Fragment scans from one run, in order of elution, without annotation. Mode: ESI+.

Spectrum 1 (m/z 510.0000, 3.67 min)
489.7218 84
434.2917 100
416.3905 95
407.4369 85
379.1442 87
356.2351 134
349.9440 80
322.1671 88
320.1469 77
313.2055 90
306.9077 75
304.8423 90
285.9620 128
269.1158 102
269.0075 92
268.1143 964
259.1059 90
246.1073 82
208.0945 206
194.0759 224
192.9469 87
186.1125 999
172.0960 486
163.0936 87
146.9761 85
101.9502 74
101.0613 223
87.0434 282

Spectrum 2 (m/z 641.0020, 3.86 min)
637.9636 97
622.0373 155
603.0339 148
602.0212 999
582.0316 158
560.2391 88
549.2723 120
542.0460 94
538.0143 110
518.0808 94
518.0106 109
514.1243 94
482.3452 86
481.3152 89
481.1844 128
480.0598 93
456.3962 93
389.9472 88
360.0313 102
359.2471 93
329.2137 89
317.9912 94
297.9805 88
276.9864 102
270.9152 97
147.9563 93
141.0026 134
106.0681 104

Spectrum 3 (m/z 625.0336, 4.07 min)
623.0307 329
622.0292 999
558.0141 60
541.0062 54
540.0045 156
477.9876 93
475.9922 49
455.9864 40
415.9724 43
413.9740 25
395.9643 24
393.9697 44
351.9603 21
331.9533 31
289.9428 21

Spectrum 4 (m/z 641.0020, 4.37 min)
637.9728 196
623.9834 119
623.0195 103
622.0224 127
617.9491 115
603.0573 147
603.0193 228
602.0182 999
593.7704 123
583.0350 109
582.0266 214
540.0348 107
538.0038 101
534.7945 121
525.2057 111
517.9982 293
478.9936 101
435.8219 103
434.3994 103
432.9710 101
421.8898 127
403.4620 117
385.6916 127
331.2335 119
329.9936 107
325.0212 99
318.9885 99
244.9859 99

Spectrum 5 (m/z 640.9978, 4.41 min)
622.0275 121
618.9678 100
604.7604 142
603.0208 215
602.0193 999
600.9382 104
599.0001 106
584.9053 100
563.9587 145
540.0023 157
498.0553 134
462.7686 125
414.8205 106
406.8516 125
404.9690 104
404.0134 121
390.0831 106
388.4375 123
348.9112 106
334.6618 104
231.0710 106
228.0527 102
224.0770 113
218.0881 115
175.0349 110
173.0547 140
172.0909 110
145.8984 115

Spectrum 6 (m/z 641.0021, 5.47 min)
637.9906 229
637.9483 142
632.5198 191
623.0601 142
622.0252 229
604.0190 140
603.0136 142
602.0229 999
582.7191 160
558.5656 178
525.1511 142
519.0320 142
518.0010 249
497.4697 168
495.1532 158
457.3656 216
453.8984 153
452.5017 147
437.9038 150
385.1999 142
374.2325 137
357.8432 178
318.8714 142
315.2252 137
310.8773 153
289.7909 150
249.0010 150
173.0991 165

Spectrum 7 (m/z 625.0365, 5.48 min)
623.0310 363
622.0287 999
558.0153 51
541.0082 44
540.0043 140
477.9883 68
475.9932 43
455.9847 45
415.9721 27
413.9748 27
393.9709 50
351.9594 20
331.9538 37
289.9446 33

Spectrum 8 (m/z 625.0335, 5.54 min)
623.0311 328
622.0287 999
558.0164 55
541.0077 43
540.0058 155
478.9886 20
477.9884 50
475.9919 40
455.9870 30
415.9727 32
413.9771 42
393.9698 44
331.9530 27

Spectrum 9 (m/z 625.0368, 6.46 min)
623.0312 360
622.0288 999
558.0183 43
541.0068 39
540.0057 134
477.9888 61
475.9936 43
455.9877 38
415.9730 27
413.9761 25
393.9699 39
351.9599 27
331.9525 32

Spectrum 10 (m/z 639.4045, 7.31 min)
639.4060 999
631.0000 70
594.3615 67
579.9717 71
521.0219 65
507.9669 63
443.0733 70
442.7888 75
430.8387 64
425.2241 72
391.1966 85
351.8918 74
319.0060 86
314.8931 83
277.8208 63
260.8979 75
259.0867 104
254.9146 80
254.1407 61
254.1038 65
244.1214 83
211.0809 71
190.9333 79
185.0401 63
172.1023 97
171.0725 86
140.9412 80
104.1075 64

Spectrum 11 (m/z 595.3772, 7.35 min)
595.3790 999
587.2387 114
571.4189 91
474.8449 109
472.7654 87
469.2402 102
458.8418 86
439.8194 98
437.1093 84
382.8191 86
359.0287 100
341.2623 95
319.1694 166
301.1429 225
299.9366 84
298.9148 87
296.8799 89
290.9358 159
286.0024 98
284.1629 114
281.0546 111
276.9269 86
272.8560 86
256.8643 102
243.0324 91
211.1763 100
128.9575 100
118.9696 109

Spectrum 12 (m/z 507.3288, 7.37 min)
507.3283 999
473.3191 48
464.0468 66
439.1611 57
436.2384 66
421.2175 110
403.7894 51
379.0476 50
378.0187 53
371.7903 68
355.0018 48
350.0074 53
342.9503 58
324.8026 50
313.2092 49
312.8364 59
305.0022 52
303.0156 62
280.9247 50
250.8983 51
240.0816 58
238.8602 66
226.9521 50
214.9461 68
200.1012 57
184.0895 60
181.0673 49
105.0163 76

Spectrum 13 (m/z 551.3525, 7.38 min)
551.3530 999
510.4796 78
479.4897 79
476.7639 72
461.1641 118
444.1079 75
430.8307 69
415.1827 73
381.9446 86
354.7808 81
328.2191 78
327.2293 69
321.1261 94
314.8722 67
314.0296 66
309.1725 83
288.0032 69
287.0963 104
282.1824 76
255.0958 91
254.9624 86
223.1375 85
184.9781 66
173.1043 79
172.0954 83
156.0793 81
142.9524 121
122.0293 143

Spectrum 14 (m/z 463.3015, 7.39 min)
463.3002 999
412.9291 60
406.0736 76
404.2128 67
403.0824 61
377.1377 57
370.1855 99
370.1129 71
354.9792 56
354.9529 57
353.9161 65
337.8698 90
322.9098 84
319.9620 76
296.8114 60
263.0121 102
253.1307 76
247.0814 59
244.8987 71
199.0990 73
188.0678 106
186.0848 80
171.0621 73
156.0781 78
153.0218 65
131.9960 68
127.0388 71
104.0061 78

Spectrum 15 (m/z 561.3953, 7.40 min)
561.3975 999
479.8291 50
478.7845 46
427.1081 47
425.0070 50
412.0529 46
405.8533 55
399.7961 61
399.1718 48
380.8300 48
378.0031 46
376.8019 49
366.8308 44
308.8752 60
303.9647 45
302.8254 47
291.0137 60
289.2088 45
289.1108 49
274.0132 49
254.1851 45
214.9780 48
211.1301 56
179.0823 71
167.0034 48
150.0629 46
119.0910 50
107.9665 59

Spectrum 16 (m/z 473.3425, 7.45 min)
473.3436 999
471.3963 59
455.9932 58
446.8061 54
435.2203 59
418.8001 63
388.9039 58
376.2042 55
369.8951 61
363.1733 53
340.2312 61
323.2459 59
304.1074 57
303.1509 51
303.1094 54
279.0917 51
270.9776 77
258.1246 65
257.9553 59
253.2701 70
245.8923 52
218.9462 51
204.0153 51
177.9880 52
174.0132 69
160.0963 55
136.9179 57
109.0995 55

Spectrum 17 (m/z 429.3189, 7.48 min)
429.3193 999
426.3282 62
415.9935 58
415.1829 61
399.1845 59
388.9706 66
346.2425 66
341.1671 61
304.8183 59
292.9402 67
285.9085 61
285.0822 85
281.1315 63
268.0634 77
261.1295 70
248.0420 85
247.9168 106
242.8405 69
232.0149 67
215.0598 58
203.0737 85
184.8268 67
159.0039 67
152.9088 73
140.9579 78
135.9982 57
132.9916 86
116.9830 70

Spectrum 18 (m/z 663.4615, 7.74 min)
663.4653 999
617.4008 49
605.2201 49
582.1865 40
572.7889 42
566.9182 45
535.7790 47
533.9444 39
495.2642 77
478.7496 45
460.3084 39
441.0172 41
403.1626 55
372.2390 39
351.1876 41
347.9500 42
330.2502 47
295.9286 50
288.0404 57
275.9520 48
262.9220 50
234.0392 48
231.0620 44
225.0751 53
158.9688 43
157.9552 40
156.9548 54
134.0921 41

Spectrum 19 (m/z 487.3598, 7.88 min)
487.3584 999
463.1961 152
449.3478 101
448.9855 114
444.1539 101
443.0443 99
441.3135 96
427.1986 99
411.1939 99
373.1831 122
356.9298 107
340.2201 101
325.1825 124
316.0024 107
308.0552 101
254.0965 129
254.0327 99
238.8970 109
233.1457 137
222.9029 96
222.8792 96
219.0579 109
205.0986 175
191.1066 142
186.0178 124
164.9243 99
117.9590 145
96.9249 155

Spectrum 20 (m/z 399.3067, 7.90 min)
399.3081 999
397.3276 100
383.1890 71
375.9612 63
347.9907 116
344.2328 63
317.9808 62
315.2321 90
312.2968 100
311.9509 65
260.9431 66
234.9311 89
234.1121 64
232.9819 64
229.9571 65
204.9734 110
202.9943 108
190.8978 64
177.9800 75
155.1096 74
138.9610 68
129.9415 65
119.9576 98
118.9675 84
117.9634 71
116.9714 112
115.9659 176
89.9895 72

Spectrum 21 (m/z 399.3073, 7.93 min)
399.3067 999
395.9823 134
375.8455 103
348.9889 105
313.9414 101
312.9875 109
299.8712 119
297.1438 103
291.0817 117
287.1468 111
255.1434 138
254.9370 111
252.8841 130
247.9291 144
246.8443 132
200.0337 146
192.9442 113
184.1245 109
164.9166 107
159.9677 111
133.9723 171
132.9938 107
119.9561 105
117.9602 200
116.9724 132
115.9958 155
115.9613 165
103.0553 161

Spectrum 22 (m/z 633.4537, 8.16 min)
633.4558 999
627.5296 92
621.0866 96
560.9929 134
529.2687 92
503.8132 92
485.2099 146
482.3107 102
470.3826 92
460.8503 102
412.2914 109
411.3111 94
381.0128 117
372.8914 94
308.8476 100
302.9745 98
263.1413 98
249.1517 100
245.0825 96
231.0559 98
217.0822 96
215.0307 102
199.0312 94
171.0675 96
164.9346 146
156.9476 100
140.9060 107
132.9916 100

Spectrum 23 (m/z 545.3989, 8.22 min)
545.3993 999
463.1963 85
431.0289 82
403.9374 80
379.3226 90
378.7691 95
378.3397 78
373.2332 112
351.1131 80
350.1898 85
345.1778 92
338.7769 85
332.1243 97
286.8420 95
281.8553 80
272.9744 78
262.1070 77
261.0813 97
242.8404 78
200.9571 97
199.1069 80
176.0807 80
171.9605 101
164.9167 75
162.0189 75
161.0764 140
140.9060 80
101.0610 90

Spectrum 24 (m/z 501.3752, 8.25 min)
501.3757 999
497.9175 33
424.1591 37
412.9899 35
398.9977 32
363.9124 31
361.0772 37
352.9706 39
347.8831 34
332.9544 41
327.9813 38
321.0299 42
293.9209 36
292.9162 31
271.8390 32
266.0128 42
241.1115 42
211.0233 36
186.9436 38
184.8915 31
182.8991 31
182.0692 39
178.9281 34
172.0989 47
168.0437 45
165.0188 38
160.0057 52
133.1016 35

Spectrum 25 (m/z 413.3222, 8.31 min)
413.3230 999
411.2425 42
411.1699 53
367.2882 39
304.7975 47
287.9493 39
285.1258 39
278.9058 51
259.0358 38
255.2102 53
247.9073 41
239.8938 39
238.0681 50
224.8843 44
223.9729 42
217.1026 40
215.9062 40
190.0445 39
185.0917 39
181.0540 43
173.0808 47
173.0259 52
164.9218 43
159.0415 58
155.9651 42
133.9908 52
124.0738 48
107.0842 65

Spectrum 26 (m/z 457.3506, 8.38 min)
457.3482 999
455.1782 132
448.4341 81
377.0840 67
357.9674 68
332.1751 83
327.2366 78
314.9253 87
294.1086 68
290.0889 72
283.7644 100
271.9080 70
262.8576 67
253.0582 113
252.8337 83
246.9004 97
226.0874 70
217.0763 84
214.1075 72
199.1462 95
184.8823 132
182.8992 64
174.1392 84
162.0493 80
156.9474 86
141.0406 70
137.0110 65
128.9531 99

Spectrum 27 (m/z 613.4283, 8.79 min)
613.4271 999
611.3491 72
461.3581 86
456.2054 64
415.8878 61
413.2687 107
399.1923 76
371.1733 83
355.0879 64
350.8485 78
346.8085 58
346.7826 57
331.1756 78
309.0781 72
301.2361 65
294.8146 68
271.2656 67
231.9663 72
213.1630 64
195.0265 60
184.9810 74
184.8885 113
162.9033 54
148.0434 71
141.0051 71
133.0888 85
124.0870 113
119.0889 88

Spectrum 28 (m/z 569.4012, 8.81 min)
569.4018 999
490.0169 48
465.0936 49
430.0428 47
429.2928 55
347.2863 57
334.1236 48
326.9524 48
323.9643 46
323.1207 59
310.2851 50
298.2278 61
287.1546 83
284.8080 55
251.0443 54
233.8232 65
204.0550 54
199.1012 47
186.1128 49
184.8891 52
182.8991 57
178.0595 55
169.0038 63
146.9149 54
117.0711 59
112.0683 87
111.1190 60
97.1011 88

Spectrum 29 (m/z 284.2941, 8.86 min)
284.2936 999
239.1059 105
227.1587 103
222.9147 119
220.8656 83
219.0314 83
216.0785 106
215.8885 87
215.1297 106
210.8798 136
203.8721 92
198.0948 101
192.8763 90
189.1328 87
188.1470 96
186.0612 94
184.0760 124
163.1038 96
157.0893 96
148.0942 87
122.1062 99
109.0393 113
107.9457 138
102.0868 136
98.9613 124
95.0878 110
93.0708 128
91.0601 133

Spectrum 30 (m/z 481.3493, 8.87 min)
481.3478 999
479.4590 59
478.2583 63
435.2491 59
342.9317 56
339.1533 56
299.0695 79
297.1506 78
291.0036 56
285.7974 56
276.8770 72
274.8926 78
264.8499 57
260.8274 72
256.0365 61
254.0996 80
245.1197 91
242.8468 64
242.0911 70
225.9916 64
217.1025 68
207.9672 56
203.0508 56
192.9966 68
184.8942 121
162.0517 55
158.9963 100
156.9473 68

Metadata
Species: Rattus norvegicus
Mass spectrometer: maXis
This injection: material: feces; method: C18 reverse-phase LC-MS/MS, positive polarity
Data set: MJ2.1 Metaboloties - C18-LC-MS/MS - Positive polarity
